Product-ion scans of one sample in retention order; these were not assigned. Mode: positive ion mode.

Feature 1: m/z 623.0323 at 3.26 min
287.9471; 50 / 289.9414; 76 / 290.9272; 46 / 329.9569; 40 / 331.9544; 122 / 351.9619; 84 / 353.9557; 66 / 373.9622; 37 / 391.9715; 42 / 393.9706; 210 / 413.9756; 134 / 415.9717; 138 / 455.9855; 185 / 457.9818; 51 / 475.9926; 199 / 477.9889; 420 / 478.9828; 46 / 540.0052; 982 / 541.0070; 103 / 558.0164; 333 / 623.0313; 1000

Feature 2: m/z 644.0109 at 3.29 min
110.0696; 83 / 116.0692; 125 / 128.1084; 72 / 159.0802; 72 / 169.0946; 81 / 186.0864; 75 / 195.1172; 118 / 198.0185; 67 / 205.1434; 79 / 217.0875; 91 / 234.1164; 103 / 242.0874; 80 / 248.0963; 68 / 253.0744; 84 / 256.1235; 88 / 257.1319; 78 / 258.0769; 109 / 262.1218; 82 / 309.1439; 67 / 310.1745; 126 / 319.0962; 67 / 339.1725; 96 / 354.2031; 75 / 375.1657; 71 / 389.1875; 78 / 413.2292; 83 / 583.2811; 108 / 584.2812; 126 / 585.3074; 89 / 602.0120; 212 / 622.0292; 89 / 637.9702; 79 / 641.2219; 91 / 641.2919; 1000 / 642.3023; 604 / 644.0040; 232

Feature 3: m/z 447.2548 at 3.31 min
130.0661; 10 / 136.0784; 9 / 159.0922; 19 / 162.0936; 9 / 179.0949; 9 / 185.0968; 11 / 195.0916; 14 / 196.1130; 9 / 199.1851; 13 / 216.1206; 10 / 217.1051; 37 / 218.1068; 11 / 229.0678; 14 / 231.0838; 203 / 232.0918; 13 / 275.1101; 37 / 283.1108; 9 / 291.1384; 9 / 364.1037; 7 / 371.2360; 24 / 373.2208; 17 / 385.2495; 8 / 389.2210; 16 / 389.2504; 34 / 390.2539; 25 / 401.2510; 7 / 411.2324; 54 / 412.2342; 9 / 412.2610; 11 / 429.2437; 296 / 430.2142; 16 / 430.2515; 37 / 431.2621; 20 / 439.1798; 8 / 445.2318; 11 / 447.2551; 1000

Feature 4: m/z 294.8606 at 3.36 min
95.0917; 51 / 99.0472; 62 / 102.0900; 154 / 115.0405; 38 / 123.1182; 323 / 124.1242; 43 / 128.1051; 50 / 143.0954; 76 / 144.0672; 54 / 145.0509; 243 / 156.1047; 56 / 159.0653; 146 / 162.0788; 45 / 171.0783; 39 / 176.0948; 57 / 184.0969; 44 / 184.1694; 43 / 185.0987; 89 / 201.1203; 51 / 202.1082; 1000 / 203.1123; 133 / 204.1124; 58 / 209.1258; 36 / 216.1264; 600 / 217.1244; 62 / 227.1381; 119 / 228.1280; 42 / 236.0546; 114 / 237.0468; 39 / 242.1421; 45 / 245.1537; 232 / 246.1606; 36 / 261.1653; 38 / 278.1786; 35 / 284.1867; 48 / 293.1254; 368

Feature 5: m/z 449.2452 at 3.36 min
116.0717; 49 / 120.0840; 172 / 162.0927; 41 / 175.0880; 21 / 193.1195; 42 / 199.1816; 25 / 207.1124; 75 / 209.1176; 30 / 217.1024; 41 / 231.0858; 95 / 251.1513; 39 / 273.1841; 25 / 283.0568; 26 / 291.1927; 54 / 302.1335; 21 / 322.1508; 79 / 385.2544; 67 / 389.2424; 21 / 401.2433; 21 / 405.2201; 33 / 407.2407; 27 / 411.2350; 25 / 415.0771; 20 / 429.2467; 292 / 430.2472; 104 / 431.2459; 21 / 435.2316; 45 / 436.2339; 23 / 447.2549; 1000

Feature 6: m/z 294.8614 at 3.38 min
99.0466; 40 / 102.0944; 160 / 115.0433; 30 / 120.0832; 131 / 123.1177; 319 / 124.1245; 37 / 128.1113; 42 / 143.0948; 32 / 144.0668; 27 / 145.0513; 302 / 149.0641; 53 / 158.1208; 27 / 159.0679; 174 / 160.0735; 62 / 162.0769; 51 / 170.0797; 31 / 176.0942; 41 / 180.1042; 62 / 182.0479; 33 / 197.1661; 28 / 202.1090; 1000 / 203.1083; 42 / 209.1240; 33 / 216.1266; 403 / 217.1246; 44 / 227.1430; 79 / 236.0558; 303 / 237.0602; 30 / 239.1590; 29 / 241.1479; 29 / 242.1437; 48 / 245.1514; 259 / 284.1831; 59 / 285.1779; 38 / 293.1261; 779 / 293.1754; 85

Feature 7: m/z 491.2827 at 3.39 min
186.1050; 20 / 202.1105; 57 / 207.0789; 16 / 217.1051; 28 / 275.1113; 789 / 276.1133; 82 / 415.2622; 52 / 433.2754; 68 / 455.2592; 76 / 473.2739; 367 / 474.2740; 79 / 475.2835; 17 / 489.2614; 22 / 491.2832; 1000

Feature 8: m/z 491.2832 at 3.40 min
123.1161; 22 / 143.0384; 18 / 201.1274; 27 / 202.1060; 28 / 216.1256; 31 / 234.0949; 20 / 261.1260; 25 / 275.1106; 839 / 276.1125; 62 / 319.1394; 31 / 323.0533; 17 / 433.2722; 53 / 455.2629; 133 / 456.2623; 31 / 473.2696; 321 / 474.2804; 57 / 491.2818; 1000

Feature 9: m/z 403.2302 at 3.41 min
111.0725; 39 / 115.0570; 50 / 120.0896; 49 / 127.0364; 59 / 130.0478; 42 / 141.1060; 42 / 143.0694; 38 / 144.0796; 42 / 165.0799; 38 / 173.1344; 38 / 184.0893; 44 / 185.1056; 44 / 186.1074; 36 / 187.0646; 126 / 189.0677; 64 / 203.0563; 37 / 204.0345; 40 / 207.0667; 49 / 214.1122; 40 / 220.0992; 74 / 234.0318; 46 / 255.0962; 52 / 258.0361; 62 / 291.0892; 41 / 293.0434; 44 / 302.0742; 42 / 326.1107; 36 / 334.1723; 39 / 338.2053; 39 / 355.1438; 51 / 363.1721; 38 / 385.2183; 203 / 386.2206; 60 / 387.2356; 37 / 401.2155; 148 / 403.2297; 1000

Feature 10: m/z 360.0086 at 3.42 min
99.0392; 73 / 110.0700; 78 / 120.0846; 98 / 123.1189; 177 / 130.0889; 85 / 136.0419; 69 / 139.0354; 71 / 140.1387; 111 / 143.0959; 85 / 145.0374; 73 / 145.0531; 149 / 159.0694; 83 / 160.0687; 89 / 161.0758; 73 / 169.1356; 71 / 170.0861; 77 / 178.0837; 73 / 185.1544; 77 / 199.1801; 119 / 202.1078; 924 / 203.1125; 135 / 203.1760; 107 / 207.0762; 73 / 216.1238; 1000 / 217.1236; 169 / 218.0852; 95 / 227.1748; 79 / 242.1366; 71 / 243.1333; 69 / 245.1534; 69 / 250.1573; 142 / 269.0725; 91 / 324.2182; 87 / 341.2336; 83 / 345.1471; 79 / 358.1892; 151

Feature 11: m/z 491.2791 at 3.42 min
115.0426; 55 / 121.0893; 50 / 155.1455; 102 / 166.0519; 56 / 181.1006; 60 / 185.1532; 105 / 186.1524; 51 / 190.1065; 53 / 201.1256; 144 / 202.1087; 317 / 213.1203; 63 / 216.1256; 78 / 221.0872; 55 / 228.1386; 63 / 257.0987; 66 / 261.1248; 71 / 275.1119; 934 / 276.1137; 76 / 284.1883; 153 / 285.1860; 62 / 319.1368; 285 / 336.0860; 107 / 353.0673; 52 / 373.1514; 55 / 415.1971; 50 / 415.2662; 58 / 417.1941; 55 / 429.1870; 70 / 433.2484; 150 / 455.2569; 136 / 471.2632; 53 / 473.2741; 370 / 474.2509; 62 / 474.2740; 74 / 475.2950; 51 / 491.2821; 1000

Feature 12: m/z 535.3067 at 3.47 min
185.0999; 24 / 205.0994; 14 / 234.1133; 17 / 246.0716; 20 / 261.1332; 26 / 261.1568; 15 / 280.1064; 15 / 319.1345; 687 / 320.1376; 93 / 321.1420; 18 / 443.2252; 17 / 477.3093; 49 / 478.3103; 14 / 499.2816; 65 / 500.2907; 23 / 517.2982; 206 / 518.3013; 72 / 519.3014; 18 / 535.3096; 1000

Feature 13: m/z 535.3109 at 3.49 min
113.0829; 31 / 120.0841; 60 / 129.0946; 41 / 136.0810; 46 / 178.0501; 133 / 185.0964; 101 / 186.1046; 29 / 195.0075; 30 / 202.0832; 32 / 215.1019; 36 / 217.1170; 31 / 227.1093; 30 / 227.1548; 32 / 232.1799; 35 / 234.1123; 173 / 235.1143; 43 / 258.1713; 31 / 259.0934; 31 / 261.1303; 90 / 262.1206; 30 / 274.0771; 30 / 278.1431; 30 / 279.1478; 31 / 286.2249; 32 / 319.0812; 34 / 319.1351; 493 / 320.1408; 64 / 355.2008; 39 / 373.2712; 32 / 418.0558; 47 / 460.2953; 39 / 477.3016; 66 / 517.2994; 226 / 518.1191; 33 / 533.2905; 39 / 535.3088; 1000

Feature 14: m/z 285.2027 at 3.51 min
95.0168; 16 / 99.0465; 15 / 101.0245; 23 / 102.0303; 13 / 102.0923; 26 / 107.0857; 12 / 123.1178; 49 / 127.0382; 14 / 132.0417; 15 / 138.0593; 14 / 139.0066; 13 / 139.0786; 12 / 145.0502; 117 / 145.1043; 17 / 146.0540; 13 / 156.1041; 25 / 157.0945; 25 / 161.1316; 13 / 163.1068; 14 / 165.0191; 44 / 173.1270; 12 / 184.1337; 142 / 185.1379; 18 / 191.1089; 23 / 198.9973; 12 / 202.1069; 298 / 203.1131; 43 / 207.1373; 12 / 215.7481; 12 / 216.1042; 564 / 217.1089; 34 / 228.0494; 13 / 228.1236; 26 / 245.0841; 12 / 265.0704; 15 / 285.2033; 1000

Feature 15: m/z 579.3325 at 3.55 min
102.0554; 46 / 111.0732; 42 / 124.0807; 42 / 129.0997; 46 / 159.0789; 57 / 178.0528; 88 / 187.0654; 46 / 187.1379; 47 / 192.0583; 45 / 211.0163; 42 / 234.1156; 76 / 236.1254; 42 / 268.1051; 66 / 299.1856; 141 / 302.0993; 732 / 303.1052; 167 / 307.1656; 48 / 308.0861; 54 / 329.0359; 49 / 349.1794; 49 / 354.0895; 57 / 361.1653; 46 / 363.1083; 52 / 363.1700; 188 / 364.1820; 44 / 468.1313; 44 / 516.8240; 56 / 521.3306; 85 / 525.6207; 46 / 543.2713; 59 / 543.3298; 98 / 560.2976; 78 / 561.2852; 53 / 561.3299; 203 / 562.3506; 65 / 579.3396; 1000

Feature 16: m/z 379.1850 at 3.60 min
102.0886; 27 / 166.0509; 178 / 166.0889; 22 / 167.0518; 27 / 178.0519; 564 / 179.0520; 59 / 192.0592; 50 / 202.1020; 20 / 204.0642; 29 / 220.0984; 828 / 221.0753; 30 / 221.1019; 75 / 222.0688; 27 / 234.1127; 1000 / 235.1175; 129 / 236.1207; 23

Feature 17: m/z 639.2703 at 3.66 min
126.0601; 31 / 129.0996; 48 / 155.1071; 42 / 179.1282; 40 / 180.1017; 30 / 183.1124; 55 / 184.1087; 46 / 192.0613; 56 / 201.1283; 32 / 204.0641; 31 / 210.0525; 44 / 211.1257; 35 / 213.1193; 44 / 228.1351; 36 / 229.1371; 39 / 239.0558; 69 / 257.0675; 248 / 258.0692; 83 / 258.1319; 29 / 275.0804; 1000 / 276.0867; 93 / 277.0900; 39 / 279.1354; 30 / 298.0953; 40 / 360.1562; 30 / 392.1769; 31 / 439.1641; 537 / 440.1780; 126 / 441.1808; 34 / 458.2341; 44 / 479.1307; 33 / 600.1904; 34 / 602.0306; 215 / 603.0161; 39 / 637.2872; 29 / 637.3568; 41

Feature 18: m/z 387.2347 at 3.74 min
97.0600; 12 / 109.0647; 12 / 113.0371; 14 / 117.0659; 12 / 121.0629; 14 / 121.0772; 14 / 145.1046; 14 / 159.0880; 15 / 162.0245; 13 / 163.0551; 13 / 167.0028; 13 / 167.1582; 12 / 173.0786; 160 / 174.0791; 13 / 176.9987; 13 / 181.0647; 16 / 187.0569; 85 / 202.0998; 21 / 207.0474; 14 / 221.1259; 17 / 251.0193; 22 / 261.1159; 12 / 269.9312; 16 / 276.1023; 15 / 285.0527; 12 / 301.1570; 13 / 304.0605; 12 / 315.1207; 14 / 316.0592; 12 / 367.2042; 12 / 369.2193; 189 / 370.2269; 26 / 384.3256; 12 / 385.2191; 50 / 385.3018; 14 / 387.2333; 1000

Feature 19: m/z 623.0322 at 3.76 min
125.9922; 41 / 287.9473; 42 / 289.9444; 61 / 291.9411; 50 / 331.9537; 102 / 333.9496; 37 / 351.9590; 88 / 353.9549; 48 / 393.9706; 219 / 395.9666; 53 / 413.9775; 141 / 415.9731; 143 / 455.9867; 190 / 457.9835; 52 / 475.9933; 229 / 477.9896; 434 / 478.9924; 53 / 540.0060; 1000 / 541.0109; 120 / 558.0168; 347 / 559.0198; 48 / 623.0320; 975

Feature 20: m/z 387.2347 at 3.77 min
166.0512; 7 / 173.0788; 117 / 185.0952; 7 / 187.0563; 36 / 188.0625; 8 / 201.1329; 6 / 202.1038; 15 / 237.1421; 12 / 313.1697; 8 / 329.2340; 9 / 337.0711; 5 / 369.1543; 5 / 369.2228; 131 / 370.2272; 18 / 371.2232; 5 / 387.2331; 1000

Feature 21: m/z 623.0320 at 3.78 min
269.9380; 49 / 287.9488; 53 / 289.9430; 80 / 291.9402; 41 / 329.9579; 44 / 331.9526; 116 / 333.9482; 48 / 351.9607; 97 / 353.9540; 43 / 393.9697; 231 / 395.9651; 37 / 411.9807; 37 / 413.9752; 157 / 415.9726; 125 / 455.9864; 194 / 457.9835; 79 / 475.9939; 245 / 477.9890; 367 / 478.9901; 55 / 540.0061; 1000 / 541.0084; 96 / 558.0168; 337 / 559.0169; 47 / 623.0322; 983

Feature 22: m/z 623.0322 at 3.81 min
287.9481; 38 / 289.9447; 38 / 311.9444; 34 / 331.9529; 107 / 351.9606; 72 / 353.9542; 40 / 373.9633; 36 / 393.9710; 196 / 395.9677; 38 / 413.9752; 113 / 415.9719; 114 / 455.9869; 162 / 457.9809; 60 / 475.9938; 182 / 477.9901; 342 / 478.9882; 37 / 540.0064; 848 / 541.0099; 100 / 558.0171; 302 / 559.0217; 37 / 623.0318; 1000

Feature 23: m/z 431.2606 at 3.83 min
165.0156; 5 / 184.0740; 6 / 185.0968; 6 / 202.1037; 11 / 217.0696; 10 / 217.1025; 233 / 218.1072; 19 / 231.0816; 19 / 355.2498; 8 / 357.1878; 7 / 413.2476; 136 / 414.2513; 35 / 415.2523; 11 / 429.2405; 8 / 431.2585; 1000

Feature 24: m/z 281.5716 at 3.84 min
120.0464; 232 / 127.0314; 90 / 136.0415; 106 / 145.0502; 130 / 159.0578; 249 / 162.0841; 77 / 178.0540; 117 / 187.0520; 196 / 200.0615; 98 / 202.1082; 369 / 213.0651; 190 / 222.0553; 78 / 224.0815; 93 / 227.0788; 126 / 227.1389; 78 / 231.0685; 115 / 232.0639; 115 / 236.0577; 195 / 236.0910; 89 / 237.0678; 245 / 238.0555; 192 / 238.0704; 218 / 239.0521; 151 / 240.0658; 180 / 245.0689; 263 / 245.1517; 98 / 251.0686; 602 / 252.0758; 1000 / 253.0681; 175 / 254.0714; 87 / 255.0753; 227 / 256.0828; 105 / 257.0878; 87 / 259.0579; 246 / 268.0765; 118 / 273.0662; 101

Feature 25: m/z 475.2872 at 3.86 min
137.1310; 17 / 217.1055; 16 / 232.0576; 16 / 261.1314; 92 / 275.1097; 787 / 276.1118; 75 / 399.2743; 46 / 417.2772; 25 / 457.2762; 667 / 458.2761; 73 / 459.2824; 30 / 473.2732; 64 / 475.2866; 1000

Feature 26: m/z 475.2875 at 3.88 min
145.1030; 9 / 151.1159; 12 / 172.0583; 10 / 172.0801; 8 / 178.0629; 9 / 178.0931; 8 / 186.0593; 9 / 187.1118; 8 / 189.0895; 10 / 217.1044; 51 / 218.1049; 9 / 228.1368; 8 / 239.1450; 14 / 254.0793; 8 / 261.1294; 113 / 262.1401; 12 / 268.0712; 8 / 275.1101; 392 / 276.1122; 81 / 277.1107; 10 / 281.1600; 12 / 292.0465; 9 / 399.2715; 23 / 401.2081; 10 / 410.2692; 10 / 417.2803; 20 / 418.2805; 8 / 423.3168; 9 / 455.2643; 21 / 457.2760; 402 / 458.2809; 107 / 459.2683; 13 / 473.2670; 28 / 475.2873; 1000

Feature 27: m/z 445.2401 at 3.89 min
139.0765; 21 / 145.0190; 19 / 146.1058; 20 / 155.0266; 22 / 158.0609; 19 / 164.0360; 18 / 181.0344; 34 / 195.0579; 32 / 202.1145; 46 / 203.1192; 18 / 207.0565; 67 / 221.0698; 85 / 225.0643; 26 / 229.0681; 19 / 231.0852; 372 / 232.0882; 40 / 233.0796; 41 / 235.0743; 25 / 246.0585; 20 / 253.0810; 21 / 259.0791; 19 / 269.1548; 22 / 284.1761; 22 / 288.1269; 20 / 303.0290; 21 / 303.1950; 29 / 309.0961; 23 / 311.1157; 20 / 331.2144; 24 / 337.1292; 22 / 387.2398; 123 / 388.2471; 29 / 408.0998; 19 / 427.2298; 88 / 429.2231; 34 / 445.2407; 1000

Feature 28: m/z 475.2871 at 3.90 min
109.1039; 16 / 111.0814; 8 / 121.1065; 12 / 152.0371; 7 / 159.0818; 9 / 178.0440; 7 / 199.1124; 7 / 200.0911; 8 / 215.1435; 11 / 217.1053; 15 / 222.9640; 9 / 225.1241; 11 / 253.1013; 7 / 253.1634; 8 / 261.1289; 195 / 262.1334; 33 / 263.1361; 15 / 274.1606; 8 / 275.1115; 352 / 276.1120; 76 / 307.1997; 7 / 327.1953; 8 / 332.0815; 9 / 337.0905; 7 / 353.2537; 8 / 361.2032; 8 / 417.2800; 9 / 420.1160; 7 / 455.2636; 8 / 457.2776; 312 / 458.2763; 72 / 459.2714; 11 / 473.2714; 24 / 475.2867; 1000

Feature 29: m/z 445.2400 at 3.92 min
105.0689; 7 / 113.0608; 8 / 123.1158; 9 / 133.0867; 8 / 173.0829; 20 / 178.0502; 11 / 180.0645; 7 / 202.1088; 42 / 229.0545; 9 / 231.0846; 344 / 232.0859; 35 / 233.0622; 9 / 233.0907; 11 / 240.1646; 13 / 244.0584; 8 / 251.0771; 7 / 252.0853; 8 / 263.0900; 7 / 265.2029; 7 / 267.0816; 7 / 278.9470; 8 / 279.0778; 8 / 284.0837; 7 / 284.1852; 15 / 333.9528; 11 / 346.0882; 7 / 369.2252; 13 / 371.1676; 24 / 381.1831; 7 / 387.2318; 41 / 409.2238; 8 / 427.2248; 111 / 428.2279; 27 / 429.2368; 8 / 445.2395; 1000

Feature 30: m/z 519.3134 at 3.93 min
120.0777; 15 / 178.1106; 15 / 181.0797; 15 / 204.0672; 23 / 217.1165; 17 / 224.0475; 14 / 227.0835; 14 / 238.0734; 14 / 245.1204; 16 / 261.1273; 39 / 262.1317; 15 / 270.1508; 15 / 275.1172; 16 / 299.1587; 17 / 305.1552; 84 / 306.1630; 23 / 319.1357; 707 / 320.1344; 78 / 321.1416; 22 / 392.1588; 14 / 399.0921; 16 / 406.1441; 14 / 443.2932; 17 / 456.2478; 17 / 461.3049; 40 / 463.3116; 15 / 501.3027; 394 / 502.3037; 92 / 503.3027; 19 / 517.2956; 62 / 519.3124; 1000

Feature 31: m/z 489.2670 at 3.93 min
116.0707; 25 / 159.0303; 19 / 165.0222; 64 / 203.0623; 19 / 204.0636; 22 / 207.0551; 22 / 213.0658; 88 / 214.0714; 18 / 217.1027; 58 / 221.0695; 34 / 247.0868; 21 / 251.0833; 63 / 265.0968; 91 / 266.1026; 20 / 275.1099; 891 / 276.1139; 118 / 277.1176; 25 / 281.0869; 30 / 291.0737; 67 / 359.0616; 24 / 415.1904; 48 / 417.2068; 19 / 471.2551; 197 / 472.2592; 69 / 473.2485; 20 / 489.2662; 1000

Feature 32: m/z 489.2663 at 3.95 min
107.0855; 30 / 110.1059; 23 / 130.0549; 25 / 133.1026; 27 / 137.0265; 42 / 139.1114; 22 / 165.0183; 152 / 177.0553; 29 / 197.1314; 25 / 202.0503; 28 / 204.0625; 41 / 205.0722; 29 / 213.0657; 161 / 217.1064; 54 / 233.1613; 23 / 247.0832; 40 / 248.0579; 90 / 249.0521; 28 / 251.0827; 45 / 265.0925; 48 / 275.1106; 873 / 276.1127; 102 / 279.0786; 28 / 280.0825; 26 / 291.0706; 52 / 359.0672; 39 / 386.0807; 37 / 404.1725; 23 / 413.2536; 25 / 415.1833; 22 / 431.2583; 74 / 453.3358; 37 / 471.2583; 217 / 472.2625; 44 / 473.2418; 32 / 489.2668; 1000

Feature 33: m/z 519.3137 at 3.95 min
112.0896; 16 / 140.0728; 30 / 177.0068; 14 / 177.0984; 15 / 189.0654; 14 / 191.0263; 15 / 194.0902; 14 / 204.0643; 20 / 205.1252; 14 / 213.0670; 35 / 228.1302; 17 / 248.0511; 24 / 260.0669; 17 / 261.1352; 17 / 261.1512; 18 / 269.1191; 14 / 275.1188; 16 / 279.0787; 17 / 305.1567; 178 / 319.0965; 15 / 319.1357; 307 / 320.1410; 60 / 338.1847; 14 / 344.1700; 15 / 369.2423; 18 / 441.2415; 18 / 443.2456; 16 / 444.3055; 15 / 452.3073; 15 / 461.3012; 21 / 462.3121; 15 / 501.3014; 240 / 502.3014; 61 / 517.3028; 49 / 517.3856; 15 / 519.3144; 1000

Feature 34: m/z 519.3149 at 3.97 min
261.1293; 38 / 305.1537; 80 / 306.1604; 20 / 319.1372; 646 / 320.1418; 91 / 321.1449; 21 / 443.3004; 46 / 444.3004; 16 / 461.3099; 36 / 462.3167; 14 / 483.2902; 16 / 501.3057; 338 / 502.3088; 99 / 503.3051; 16 / 519.3141; 1000

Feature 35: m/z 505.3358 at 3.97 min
127.0847; 22 / 137.0378; 21 / 144.1038; 38 / 147.0819; 23 / 149.0985; 35 / 151.0315; 25 / 166.0790; 26 / 197.0804; 21 / 204.0672; 26 / 214.1473; 22 / 217.1236; 38 / 220.1086; 29 / 221.0721; 26 / 227.1473; 22 / 237.0642; 21 / 238.0342; 30 / 241.0304; 25 / 245.1906; 25 / 247.0859; 24 / 249.0600; 23 / 255.0864; 34 / 262.0844; 21 / 270.1841; 21 / 272.1703; 21 / 272.9127; 23 / 291.0772; 137 / 297.1638; 22 / 305.1556; 21 / 335.1718; 28 / 337.2104; 26 / 348.1967; 22 / 350.1157; 26 / 363.1538; 21 / 372.9995; 22 / 419.2336; 33 / 505.3344; 1000

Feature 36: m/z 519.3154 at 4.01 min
261.1278; 24 / 305.1562; 23 / 319.1370; 707 / 320.1387; 69 / 443.2957; 20 / 461.3075; 54 / 483.2962; 61 / 484.2928; 20 / 501.3041; 339 / 502.3067; 63 / 519.3165; 1000

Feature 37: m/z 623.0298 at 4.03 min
116.0718; 34 / 213.1247; 545 / 214.1281; 57 / 268.0975; 475 / 269.0995; 97 / 269.9382; 36 / 287.9483; 57 / 289.9442; 74 / 290.9288; 41 / 291.9397; 36 / 296.0915; 131 / 329.9590; 37 / 331.9559; 115 / 333.9475; 36 / 349.9639; 35 / 351.9601; 95 / 353.9586; 48 / 373.9630; 50 / 391.9746; 49 / 393.9709; 231 / 395.9671; 37 / 413.9779; 131 / 415.9738; 131 / 455.9887; 227 / 457.9837; 61 / 475.9946; 234 / 477.9904; 398 / 478.9901; 51 / 540.0071; 1000 / 541.0103; 128 / 558.0183; 335 / 559.0202; 45 / 623.0347; 928

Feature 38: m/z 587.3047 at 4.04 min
109.1033; 166 / 116.0724; 140 / 133.0860; 193 / 175.0931; 44 / 177.1125; 175 / 178.0497; 62 / 183.1860; 35 / 191.1074; 39 / 202.1098; 35 / 213.1260; 1000 / 214.1266; 107 / 218.0077; 41 / 218.1498; 40 / 221.1078; 36 / 232.0986; 216 / 233.0997; 59 / 234.1131; 405 / 235.1168; 152 / 247.0983; 64 / 250.1550; 35 / 262.1081; 269 / 265.1593; 36 / 268.0919; 53 / 279.1231; 43 / 309.2004; 38 / 317.1917; 70 / 343.2278; 39 / 370.2518; 50 / 371.2271; 155 / 379.0774; 48 / 393.9659; 39 / 475.9866; 46 / 558.0153; 155 / 571.4056; 38 / 584.3502; 43 / 585.3243; 419

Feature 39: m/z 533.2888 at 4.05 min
101.0139; 16 / 131.0728; 19 / 157.0899; 15 / 161.1006; 17 / 165.0730; 16 / 185.1027; 20 / 190.0641; 19 / 217.0632; 26 / 222.0367; 16 / 227.0820; 15 / 229.0814; 27 / 244.1181; 17 / 249.0898; 15 / 253.0521; 18 / 253.1558; 17 / 261.1291; 60 / 281.0688; 15 / 319.1367; 667 / 320.1420; 92 / 321.1366; 30 / 323.0918; 15 / 358.1392; 16 / 386.2148; 20 / 404.0728; 20 / 415.2177; 16 / 431.1914; 23 / 433.2178; 19 / 457.2794; 17 / 459.2192; 45 / 475.2883; 43 / 492.2879; 29 / 494.2809; 15 / 497.2764; 25 / 515.2844; 285 / 516.3002; 41 / 533.2965; 1000

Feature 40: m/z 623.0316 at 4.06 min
213.1246; 315 / 214.1276; 40 / 268.0978; 307 / 269.1010; 53 / 287.9474; 42 / 289.9446; 58 / 296.0905; 74 / 331.9561; 110 / 351.9617; 88 / 353.9557; 40 / 373.9677; 39 / 393.9715; 215 / 395.9655; 38 / 413.9775; 168 / 415.9745; 134 / 455.9887; 177 / 457.9845; 50 / 475.9963; 229 / 477.9911; 378 / 478.9914; 42 / 540.0084; 1000 / 541.0126; 122 / 558.0195; 332 / 623.0349; 988

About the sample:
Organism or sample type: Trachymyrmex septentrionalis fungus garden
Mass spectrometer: maXis
Material: fungus garden
Method: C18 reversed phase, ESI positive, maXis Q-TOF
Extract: dichloromethane:methanol 2:1
Title: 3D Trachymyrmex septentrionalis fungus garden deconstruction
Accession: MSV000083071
